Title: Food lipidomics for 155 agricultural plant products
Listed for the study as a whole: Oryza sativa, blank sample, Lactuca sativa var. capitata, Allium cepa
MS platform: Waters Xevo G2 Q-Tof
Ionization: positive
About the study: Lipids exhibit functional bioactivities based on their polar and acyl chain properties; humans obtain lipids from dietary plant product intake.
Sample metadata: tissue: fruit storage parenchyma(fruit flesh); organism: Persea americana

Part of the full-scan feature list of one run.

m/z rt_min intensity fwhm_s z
872.7687 11.63 6.7e2 2 -
504.3169 11.63 4.9e2 2 -
993.9693 11.63 4.7e2 4 -
420.3194 11.63 1.6e3 3 -
995.8928 11.63 1.0e3 5 1
449.3377 11.63 9.2e2 3 -
1004.9616 11.63 6.4e2 2 1
1033.9733 11.63 5.1e2 4 -
267.1467 11.63 4.6e2 1 -
477.3633 11.64 6.3e2 4 -
1060.0137 11.64 5.1e2 3 -
1057.9850 11.64 1.5e3 1 -
1022.9100 11.64 4.7e2 3 -
226.1813 11.64 4.2e2 5 -
433.3264 11.64 3.7e2 3 -
427.3792 11.65 1.5e3 8 -
848.7641 11.65 9.8e2 10 -
850.7809 11.65 9.0e2 4 -
875.7881 11.65 6.6e2 2 -
517.2900 11.65 5.3e2 3 -
822.7611 11.65 4.7e2 4 -
1008.9170 11.65 4.1e2 4 -
851.8054 11.65 3.9e2 1 -
414.2706 11.65 3.4e2 2 -
1032.9733 11.65 1.3e3 7 -
129.1025 11.65 1.3e3 20 -
279.1614 11.65 7.5e2 3 -
996.9056 11.65 6.7e2 2 -
139.0441 11.65 4.4e2 5 -
182.1899 11.65 4.3e2 2 -
1044.9887 11.65 3.3e2 11 -
1022.9182 11.66 1.0e3 9 -
167.0322 11.66 4.6e2 2 -
338.3413 11.66 4.5e2 4 -
1023.9021 11.66 3.1e2 3 -
1019.9654 11.67 1.3e3 6 -
902.8086 11.67 6.7e2 3 -
128.1103 11.67 5.2e2 2 -
156.1137 11.67 3.7e2 6 -
405.2603 11.67 3.9e2 5 -
1198.1391 11.67 3.7e2 2 -
1057.9784 11.68 1.4e3 4 -
413.2596 11.68 7.2e2 7 -
199.1707 11.68 5.9e2 3 -
371.1036 11.68 4.5e2 4 -
1087.0217 11.68 3.4e2 5 -
1061.0095 11.69 5.2e2 3 -
384.3468 11.69 5.0e2 5 -
1021.9104 11.70 1.2e3 6 -
450.3473 11.70 6.4e2 5 -
371.3143 11.70 4.4e2 3 -
519.3049 11.71 5.6e2 4 -
822.7530 11.71 5.5e2 6 -
195.1215 11.71 4.4e2 3 -
167.0357 11.71 4.2e2 4 -
1023.9212 11.71 3.9e2 7 -
441.3019 11.71 3.7e2 4 -
171.1357 11.72 7.6e2 4 -
127.1093 11.72 6.1e2 2 -
421.3209 11.73 5.1e2 5 -
433.3135 11.73 4.2e2 4 -
125.1059 11.73 4.1e2 2 -
851.7937 11.73 3.7e2 5 -
229.2003 11.73 3.6e2 7 -
164.9219 11.73 3.3e2 3 -
478.3995 11.73 3.1e2 4 -
1059.9996 11.73 9.5e2 7 -
1037.8914 11.73 4.5e2 7 -
327.0679 11.73 4.4e2 3 -
849.7850 11.73 3.8e2 6 -
293.1729 11.73 3.3e2 4 -
416.3696 11.73 3.3e2 5 -
690.5029 11.73 3.1e2 3 -
1058.0029 11.74 1.1e3 5 -
428.3876 11.74 6.2e2 4 -
1197.1223 11.76 3.1e3 4 -
449.3459 11.76 7.9e2 6 -
823.7450 11.76 4.1e2 2 -
279.1583 11.77 7.4e2 4 -
371.0933 11.77 5.0e2 3 -
444.4008 11.77 4.9e2 2 -
199.1693 11.77 4.6e2 3 -
517.3002 11.77 4.1e2 2 -
1007.8856 11.77 4.1e2 4 -
142.1195 11.77 4.1e2 1 -
716.5075 11.77 3.4e2 2 -
1018.9556 11.77 1.7e3 4 -
1021.8951 11.77 1.2e3 3 -
128.1074 11.77 8.7e2 5 -
918.8206 11.77 5.4e2 2 -
149.0248 11.78 8.0e2 3 -
1198.1506 11.78 7.2e2 2 -
849.7695 11.78 7.0e2 4 -
195.1213 11.78 6.2e2 1 -
1022.8783 11.78 6.0e2 2 -
519.2926 11.78 5.8e2 8 -
875.7893 11.78 5.3e2 5 -
846.7676 11.78 5.1e2 4 -
156.1344 11.78 3.1e2 4 -
420.3192 11.78 1.8e3 8 -
